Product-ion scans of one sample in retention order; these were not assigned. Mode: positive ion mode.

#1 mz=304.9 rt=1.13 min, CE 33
   peak_mz  Rel. Int.
---------------------
     106.9         20
     136.0         69
     152.9        999

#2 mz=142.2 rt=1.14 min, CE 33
   peak_mz  Rel. Int.
---------------------
      83.9        999
      84.9         18
     122.9         15
     124.0         24
     125.0         16
     142.1         54

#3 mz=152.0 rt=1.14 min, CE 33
   peak_mz  Rel. Int.
---------------------
     102.0         13
     105.9         18
     106.9        322
     123.1         16
     134.0         22
     135.0         57
     135.9        999

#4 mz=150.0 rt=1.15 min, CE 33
   peak_mz  Rel. Int.
---------------------
     103.9        324
     106.0         60
     121.9         15
     123.1         67
     130.0         48
     131.1         33
     132.1        646
     133.0        999
     149.9         59

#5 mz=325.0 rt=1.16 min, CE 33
   peak_mz  Rel. Int.
---------------------
     132.0         74
     162.9        999
     278.3        190
     279.2        168
     288.9         64
     293.1         69
     296.0        156
     306.2        124
     307.2        218
     308.1         63

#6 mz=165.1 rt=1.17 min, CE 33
   peak_mz  Rel. Int.
---------------------
      84.0         52
      85.0         56
     105.9        199
     107.0        409
     120.0         30
     120.9         87
     131.0        111
     132.0        176
     133.0        999
     134.1         42

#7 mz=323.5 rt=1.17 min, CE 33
   peak_mz  Rel. Int.
---------------------
     163.0         91
     263.2        174
     277.1        141
     278.0        130
     280.1         97
     294.8        999
     304.2        215
     305.0        229
     306.1        210
     314.4         94

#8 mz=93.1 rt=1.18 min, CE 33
   peak_mz  Rel. Int.
---------------------
      91.9         84
      92.9        999

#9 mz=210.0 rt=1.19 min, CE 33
   peak_mz  Rel. Int.
---------------------
     175.1         52
     177.9         16
     192.9        999

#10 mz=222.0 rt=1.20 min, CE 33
   peak_mz  Rel. Int.
---------------------
     112.9         85
     143.1         14
     169.1        119
     186.8        999
     203.9        111
     204.9        142

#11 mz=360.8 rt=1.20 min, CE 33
   peak_mz  Rel. Int.
---------------------
     163.1        999
     199.0         35
     202.0         39
     247.4         34
     314.1        108
     315.5         35
     324.7        343
     325.5         66
     342.8        296
     344.0        194

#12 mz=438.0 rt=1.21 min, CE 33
   peak_mz  Rel. Int.
---------------------
     348.0         12
     394.1        999
     420.2         13

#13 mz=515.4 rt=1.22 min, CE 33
   peak_mz  Rel. Int.
---------------------
     284.2        167
     297.3         93
     341.4        999
     342.3        194
     432.3        442
     458.3        706
     459.2        164
     469.4        192
     472.4        182
     497.3        168

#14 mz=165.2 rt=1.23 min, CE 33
   peak_mz  Rel. Int.
---------------------
      83.8         59
      84.9         57
     105.9        219
     107.0        463
     120.0         32
     121.0         91
     131.0        119
     132.0        166
     133.0        999
     133.9         49

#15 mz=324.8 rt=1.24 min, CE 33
   peak_mz  Rel. Int.
---------------------
      99.9         64
     163.2        999
     265.3         61
     289.4         80
     290.1         84
     292.0        144
     292.8         70
     306.2        410
     307.4        430
     308.3         66

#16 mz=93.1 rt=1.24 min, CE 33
   peak_mz  Rel. Int.
---------------------
      74.9        168
      92.9        999

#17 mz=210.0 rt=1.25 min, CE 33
   peak_mz  Rel. Int.
---------------------
     174.9         60
     193.0        999

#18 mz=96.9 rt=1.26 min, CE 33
   peak_mz  Rel. Int.
---------------------
      55.0          9
      68.8         16
      96.9        999

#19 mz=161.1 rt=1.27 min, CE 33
   peak_mz  Rel. Int.
---------------------
     104.0         30
     119.0          5
     142.0          8
     144.1          6
     146.1          5
     159.0          9
     161.1        999

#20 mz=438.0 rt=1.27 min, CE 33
   peak_mz  Rel. Int.
---------------------
     348.1         13
     394.1        999
     420.2         12

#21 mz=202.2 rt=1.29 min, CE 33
   peak_mz  Rel. Int.
---------------------
      61.8         70
      83.8         15
     101.9        999
     103.0         19
     123.1         16
     146.1        117
     184.2         11

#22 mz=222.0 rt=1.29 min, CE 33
   peak_mz  Rel. Int.
---------------------
     112.9         98
     143.0         14
     169.0        110
     175.1         12
     177.9         13
     186.8        999
     190.0         19
     193.2         11
     204.0        152
     204.9        169

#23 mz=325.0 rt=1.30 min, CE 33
   peak_mz  Rel. Int.
---------------------
     292.0         97
     305.9         22
     307.0        999
     308.2         96

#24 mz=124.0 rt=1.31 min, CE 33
   peak_mz  Rel. Int.
---------------------
     106.9        999
     123.9         77

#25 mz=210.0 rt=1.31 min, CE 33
   peak_mz  Rel. Int.
---------------------
     175.0         59
     177.9         27
     192.9        999

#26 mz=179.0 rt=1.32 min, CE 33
   peak_mz  Rel. Int.
---------------------
     118.0         10
     120.0         41
     130.0         74
     131.1         13
     131.9        999
     133.0         72
     134.0         13
     148.0        144
     161.1         56
     162.0         51

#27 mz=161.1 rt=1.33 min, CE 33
   peak_mz  Rel. Int.
---------------------
     106.0         49
     106.9        230
     118.1         13
     132.0         45
     144.0        999
     160.9         35

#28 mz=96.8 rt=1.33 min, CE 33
   peak_mz  Rel. Int.
---------------------
      69.0          9
      96.9        999

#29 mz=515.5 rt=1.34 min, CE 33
   peak_mz  Rel. Int.
---------------------
     284.2        109
     295.3        107
     341.3        412
     432.4        479
     433.3        112
     458.4        999
     459.4        254
     469.3        105
     472.3        302
     497.3        162

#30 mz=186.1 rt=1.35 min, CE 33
   peak_mz  Rel. Int.
---------------------
     139.2         11
     140.0        175
     168.0         46
     169.0        999

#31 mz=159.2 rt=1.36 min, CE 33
   peak_mz  Rel. Int.
---------------------
     118.1         31
     132.1         20
     140.0         14
     141.0         10
     142.0         10
     144.1          8
     159.1        999

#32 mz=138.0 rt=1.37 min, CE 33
   peak_mz  Rel. Int.
---------------------
     121.0        999

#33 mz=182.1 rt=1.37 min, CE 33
   peak_mz  Rel. Int.
---------------------
     134.0         17
     135.3         12
     136.0        203
     165.0        999

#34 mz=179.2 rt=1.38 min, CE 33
   peak_mz  Rel. Int.
---------------------
     120.1         24
     130.0         58
     131.9        683
     133.1        102
     145.9         12
     148.0        999
     149.0         57
     149.9         16
     161.1         85
     162.0         37

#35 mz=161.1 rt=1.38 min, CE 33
   peak_mz  Rel. Int.
---------------------
      79.9         45
      81.9         21
     106.0         46
     107.0        200
     118.0         33
     130.0         14
     131.9        999
     144.0        843
     145.1         21
     161.0         94

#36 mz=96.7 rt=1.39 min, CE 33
   peak_mz  Rel. Int.
---------------------
      95.9        576
      97.0        999

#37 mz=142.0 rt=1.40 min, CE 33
   peak_mz  Rel. Int.
---------------------
      83.9        999
     122.9         12
     123.9         21
     142.0         96

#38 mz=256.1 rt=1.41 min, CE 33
   peak_mz  Rel. Int.
---------------------
     239.0        999

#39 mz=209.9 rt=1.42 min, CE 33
   peak_mz  Rel. Int.
---------------------
     174.9         60
     177.9         95
     192.9        999

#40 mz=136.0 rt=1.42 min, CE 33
   peak_mz  Rel. Int.
---------------------
      88.9         99
      90.0         21
     107.0         18
     118.9        999
     135.9        523

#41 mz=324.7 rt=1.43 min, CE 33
   peak_mz  Rel. Int.
---------------------
     163.0        166
     180.1        595
     181.1        481
     279.1        251
     289.0        201
     291.9        999
     293.0        274
     305.6        251
     306.4        650
     307.2        827

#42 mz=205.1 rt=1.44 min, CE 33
   peak_mz  Rel. Int.
---------------------
     149.0         33
     158.0         13
     160.1         11
     168.9         88
     170.0        263
     172.9         12
     174.1         47
     186.2        444
     187.1        949
     188.0        999

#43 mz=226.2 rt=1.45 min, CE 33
   peak_mz  Rel. Int.
---------------------
     142.1         50
     163.0         99
     180.1         18
     207.3         22
     208.7        999

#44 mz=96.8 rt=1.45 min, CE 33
   peak_mz  Rel. Int.
---------------------
      68.9          6
      96.9        999

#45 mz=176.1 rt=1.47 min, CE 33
   peak_mz  Rel. Int.
---------------------
     120.0         11
     130.0        999
     134.0         18
     146.0         34
     157.9         18
     159.0         33

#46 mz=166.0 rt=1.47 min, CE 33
   peak_mz  Rel. Int.
---------------------
     107.0         16
     108.0         19
     123.0         11
     132.8        106
     134.0         62
     138.0         13
     147.0         10
     148.9        999

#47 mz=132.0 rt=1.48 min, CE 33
   peak_mz  Rel. Int.
---------------------
      85.9        999
     132.0         40

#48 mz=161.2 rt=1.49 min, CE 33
   peak_mz  Rel. Int.
---------------------
     105.9         64
     106.9        232
     118.0         20
     129.9         98
     131.9         75
     142.0         12
     144.1        999
     145.0         11
     146.0         18
     161.1         74

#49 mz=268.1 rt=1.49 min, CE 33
   peak_mz  Rel. Int.
---------------------
      89.0         75
     136.0        999
     136.9         23
     233.2         19
     249.0         10
     250.8         92

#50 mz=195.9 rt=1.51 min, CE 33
   peak_mz  Rel. Int.
---------------------
      89.0         13
     132.9         17
     134.0         15
     136.0         14
     162.9         69
     163.9        999
     177.2         48
     178.0         54
     179.0         70
     181.7         50

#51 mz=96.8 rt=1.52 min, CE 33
   peak_mz  Rel. Int.
---------------------
      95.9        583
      96.9        999

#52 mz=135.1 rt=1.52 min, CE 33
   peak_mz  Rel. Int.
---------------------
      88.9        999
     135.1         35

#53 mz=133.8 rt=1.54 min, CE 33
   peak_mz  Rel. Int.
---------------------
      88.3         17
      88.9          9
     105.1         86
     134.1        999

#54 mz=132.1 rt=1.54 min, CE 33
   peak_mz  Rel. Int.
---------------------
      85.9        999
     132.0         32

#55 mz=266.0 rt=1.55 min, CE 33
   peak_mz  Rel. Int.
---------------------
     176.0        597
     188.0        168
     190.0        573
     220.1        190
     221.1         97
     234.1        999
     247.1        166
     248.2        106
     248.9         99
     252.1         97

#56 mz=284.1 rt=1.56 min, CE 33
   peak_mz  Rel. Int.
---------------------
     152.0        999

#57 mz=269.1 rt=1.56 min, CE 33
   peak_mz  Rel. Int.
---------------------
     134.2         22
     135.1        159
     136.9        999
     223.2         39
     233.0         42
     241.0         19
     250.3         84
     251.2        249
     252.1         19
     260.0         19

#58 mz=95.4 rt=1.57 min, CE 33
   peak_mz  Rel. Int.
---------------------
      68.0        999
      75.0        853

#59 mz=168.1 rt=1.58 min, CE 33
   peak_mz  Rel. Int.
---------------------
     151.0        999

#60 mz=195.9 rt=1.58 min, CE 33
   peak_mz  Rel. Int.
---------------------
      89.0         14
     133.1         13
     134.1         15
     135.0         16
     163.0         99
     163.9        999
     177.1         40
     178.0         55
     179.0         43
     181.6         56

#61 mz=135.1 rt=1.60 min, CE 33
   peak_mz  Rel. Int.
---------------------
      88.9        999
     135.0         55

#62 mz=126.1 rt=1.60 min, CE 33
   peak_mz  Rel. Int.
---------------------
     106.9         10
     108.0         15
     108.9        999
     126.0        154

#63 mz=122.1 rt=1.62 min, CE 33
   peak_mz  Rel. Int.
---------------------
      60.8         11
     103.9          6
     105.0         10
     121.9        999

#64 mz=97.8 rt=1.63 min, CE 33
   peak_mz  Rel. Int.
---------------------
      68.9         13
      69.9          9
      97.9        999

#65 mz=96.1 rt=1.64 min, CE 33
   peak_mz  Rel. Int.
---------------------
      94.9        703
      95.8        999

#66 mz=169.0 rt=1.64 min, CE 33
   peak_mz  Rel. Int.
---------------------
     101.8         12
     123.0        252
     141.2         44
     150.1         13
     151.3         79
     152.0        999

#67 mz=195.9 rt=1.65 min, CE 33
   peak_mz  Rel. Int.
---------------------
     133.0         15
     135.2         15
     151.1         13
     163.1        142
     163.8        999
     177.2         49
     178.0         85
     179.1         52
     181.2         20
     181.9         40

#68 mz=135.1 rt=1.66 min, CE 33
   peak_mz  Rel. Int.
---------------------
      88.0         21
      88.9        999
     116.9         12
     135.1        146

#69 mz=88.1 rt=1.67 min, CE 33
   peak_mz  Rel. Int.
---------------------
      71.0          9
      88.0        999

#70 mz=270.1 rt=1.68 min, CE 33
   peak_mz  Rel. Int.
---------------------
     253.0        999

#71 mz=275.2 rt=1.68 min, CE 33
   peak_mz  Rel. Int.
---------------------
     143.0        212
     185.1        259
     212.2         86
     230.3        109
     231.1        120
     239.1        101
     245.8        156
     256.3        360
     257.1        999
     258.2        225

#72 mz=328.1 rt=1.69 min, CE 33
   peak_mz  Rel. Int.
---------------------
     102.8         14
     131.0        226
     148.9        999
     166.1         36
     291.7         41
     292.8        384
     309.7         27
     310.8        267

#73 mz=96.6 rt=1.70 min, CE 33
   peak_mz  Rel. Int.
---------------------
      95.9        667
      96.9        999

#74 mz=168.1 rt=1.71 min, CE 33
   peak_mz  Rel. Int.
---------------------
     134.8         26
     140.1         10
     149.0         13
     151.0        999

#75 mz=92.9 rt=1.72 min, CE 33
   peak_mz  Rel. Int.
---------------------
      60.9         10
      73.0         11
      73.9         30
      90.7         17
      92.9        999

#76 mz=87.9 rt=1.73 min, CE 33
   peak_mz  Rel. Int.
---------------------
      70.9          9
      88.0        999

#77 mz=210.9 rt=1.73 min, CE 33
   peak_mz  Rel. Int.
---------------------
      88.1         41
     164.1         24
     174.9         67
     177.9        390
     178.9         22
     192.9        999
     194.0         50
     195.7         24

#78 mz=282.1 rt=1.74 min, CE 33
   peak_mz  Rel. Int.
---------------------
      85.0         82
     145.0         27
     163.0         96
     168.9         17
     180.1         24
     206.9         17
     211.0         45
     228.9        999
     246.8        397
     264.0         20

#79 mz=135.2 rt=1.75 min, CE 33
   peak_mz  Rel. Int.
---------------------
      88.9        999
     107.0         10
     117.0         13
     135.1        141

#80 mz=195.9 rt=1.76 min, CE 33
   peak_mz  Rel. Int.
---------------------
      88.9         19
     134.1         13
     150.2         13
     153.1         25
     163.0        104
     163.8        999
     177.0         43
     178.0         91
     179.2         38
     181.8         47

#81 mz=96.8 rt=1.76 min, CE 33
   peak_mz  Rel. Int.
---------------------
      68.0         13
      69.0         11
      96.8        999

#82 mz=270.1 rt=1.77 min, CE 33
   peak_mz  Rel. Int.
---------------------
     252.9        999

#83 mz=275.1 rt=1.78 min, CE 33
   peak_mz  Rel. Int.
---------------------
      87.9        601
     185.1        407
     188.1        218
     196.2        214
     230.1        191
     239.1        155
     242.0        203
     256.2        604
     257.2        999
     258.2        357

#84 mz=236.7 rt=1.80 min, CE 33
   peak_mz  Rel. Int.
---------------------
     105.9        627
     159.0        113
     163.1        196
     190.1        137
     191.0         80
     201.1         78
     204.1         78
     218.1        668
     219.1        457
     220.0        999

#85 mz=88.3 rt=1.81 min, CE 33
   peak_mz  Rel. Int.
---------------------
      71.1          8
      87.9        999

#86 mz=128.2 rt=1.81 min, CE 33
   peak_mz  Rel. Int.
---------------------
      82.9         21
      84.0         17
     100.0          5
     108.9         33
     110.0         42
     111.0          6
     128.0        999

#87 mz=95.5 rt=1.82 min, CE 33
   peak_mz  Rel. Int.
---------------------
      94.9        901
      95.9        999

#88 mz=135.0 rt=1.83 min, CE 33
   peak_mz  Rel. Int.
---------------------
      88.0         20
      88.9        999
     106.7         15
     116.0         11
     116.8         15
     135.0        200

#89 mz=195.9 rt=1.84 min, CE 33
   peak_mz  Rel. Int.
---------------------
      88.9         10
     132.9         11
     135.1         11
     163.1        137
     163.9        999
     177.1         36
     178.0         46
     179.1         49
     181.8         51

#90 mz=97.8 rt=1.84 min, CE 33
   peak_mz  Rel. Int.
---------------------
      55.0          9
      97.8        999

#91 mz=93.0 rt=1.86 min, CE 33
   peak_mz  Rel. Int.
---------------------
      61.0         10
      73.9         28
      75.0         51
      93.0        999

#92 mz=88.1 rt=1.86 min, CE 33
   peak_mz  Rel. Int.
---------------------
      86.9         40
      87.9        999

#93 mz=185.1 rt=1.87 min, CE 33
   peak_mz  Rel. Int.
---------------------
     109.9         23
     133.9        999
     157.0         11
     166.1         26
     167.1         81
     168.1         34

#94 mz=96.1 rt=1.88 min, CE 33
   peak_mz  Rel. Int.
---------------------
      74.1          7
      95.9        999

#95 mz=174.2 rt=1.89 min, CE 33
   peak_mz  Rel. Int.
---------------------
     126.0         88
     127.1        495
     128.0        999
     155.1         15
     156.0         41
     157.1         47

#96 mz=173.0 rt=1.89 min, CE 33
   peak_mz  Rel. Int.
---------------------
     124.9        132
     126.1        702
     127.0        999
     128.0         15
     154.1         17
     154.9         40
     156.0         43

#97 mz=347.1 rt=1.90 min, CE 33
   peak_mz  Rel. Int.
---------------------
     127.0         43
     128.1         46
     172.2         50
     173.0        840
     174.1        999
     175.1         56

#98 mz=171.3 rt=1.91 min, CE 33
   peak_mz  Rel. Int.
---------------------
     124.0        118
     125.1        638
     126.0        999
     153.1         18
     154.1         43
     155.2         51

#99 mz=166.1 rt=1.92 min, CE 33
   peak_mz  Rel. Int.
---------------------
     120.0        999
     149.1         39

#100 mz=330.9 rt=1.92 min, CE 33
   peak_mz  Rel. Int.
---------------------
     120.0         94
     166.0        999

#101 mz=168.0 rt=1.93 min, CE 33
   peak_mz  Rel. Int.
---------------------
     119.9        176
     120.9        999
     122.0         40
     148.9         12
     149.9         54

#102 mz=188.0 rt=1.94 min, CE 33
   peak_mz  Rel. Int.
---------------------
      88.0        295
     114.0         57
     142.1         61
     143.1         86
     154.9        404
     155.9        304
     159.0         71
     169.0        687
     170.0        975
     171.1        999

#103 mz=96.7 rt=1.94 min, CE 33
   peak_mz  Rel. Int.
---------------------
      95.9        620
      96.9        999

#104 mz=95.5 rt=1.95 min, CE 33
   peak_mz  Rel. Int.
---------------------
      67.0          6
      95.9        999

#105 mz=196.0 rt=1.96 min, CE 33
   peak_mz  Rel. Int.
---------------------
      88.9         17
     133.0         20
     150.0         14
     163.1         79
     163.9        999
     177.1         41
     178.1         40
     179.0         32
     181.6         53

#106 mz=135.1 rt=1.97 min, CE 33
   peak_mz  Rel. Int.
---------------------
      88.0         19
      89.0        999
     106.9         15
     117.0         18
     134.9        198

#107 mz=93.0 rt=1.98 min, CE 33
   peak_mz  Rel. Int.
---------------------
      61.0          7
      74.0         23
      74.9         48
      92.9        999

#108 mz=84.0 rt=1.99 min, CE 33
   peak_mz  Rel. Int.
---------------------
      55.0          1
      83.8        999

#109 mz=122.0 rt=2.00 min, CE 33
   peak_mz  Rel. Int.
---------------------
     104.9        999
     122.0        246

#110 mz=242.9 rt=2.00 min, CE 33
   peak_mz  Rel. Int.
---------------------
     104.9         47
     122.0        999
     225.2         11

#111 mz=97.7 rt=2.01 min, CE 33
   peak_mz  Rel. Int.
---------------------
      68.9         26
      98.0        999

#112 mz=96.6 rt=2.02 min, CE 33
   peak_mz  Rel. Int.
---------------------
      95.9        790
      97.0        999

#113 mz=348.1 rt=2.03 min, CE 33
   peak_mz  Rel. Int.
---------------------
     125.0         25
     169.0        999
     180.0        104
     313.2         68
     329.3         69
     330.1         39
     330.9        290

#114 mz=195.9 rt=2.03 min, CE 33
   peak_mz  Rel. Int.
---------------------
      89.0        243
     122.1         42
     133.0        271
     151.0         75
     163.1        110
     163.9        999
     177.0        168
     178.0         59
     179.0         38
     181.7         65

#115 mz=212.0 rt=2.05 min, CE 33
   peak_mz  Rel. Int.
---------------------
     148.9         14
     151.1         12
     178.8         23
     179.9         10
     183.2         10
     184.0         15
     193.2         48
     194.1         71
     195.1        999

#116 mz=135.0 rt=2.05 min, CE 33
   peak_mz  Rel. Int.
---------------------
      88.9        999
     106.9         19
     116.9         25
     135.2        374

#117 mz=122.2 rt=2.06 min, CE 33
   peak_mz  Rel. Int.
---------------------
     104.9        999
     121.9        258

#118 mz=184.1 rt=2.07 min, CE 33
   peak_mz  Rel. Int.
---------------------
     124.0        209
     139.0         12
     165.0         26
     166.8        999
     168.0         35

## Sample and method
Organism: Nicotiana tabacum
Material: leaf
Strain: White Burley
Method: LC-MS positive ion mode, Thermo LTQ
Study: M-CMV infected Nicotiana tabacum
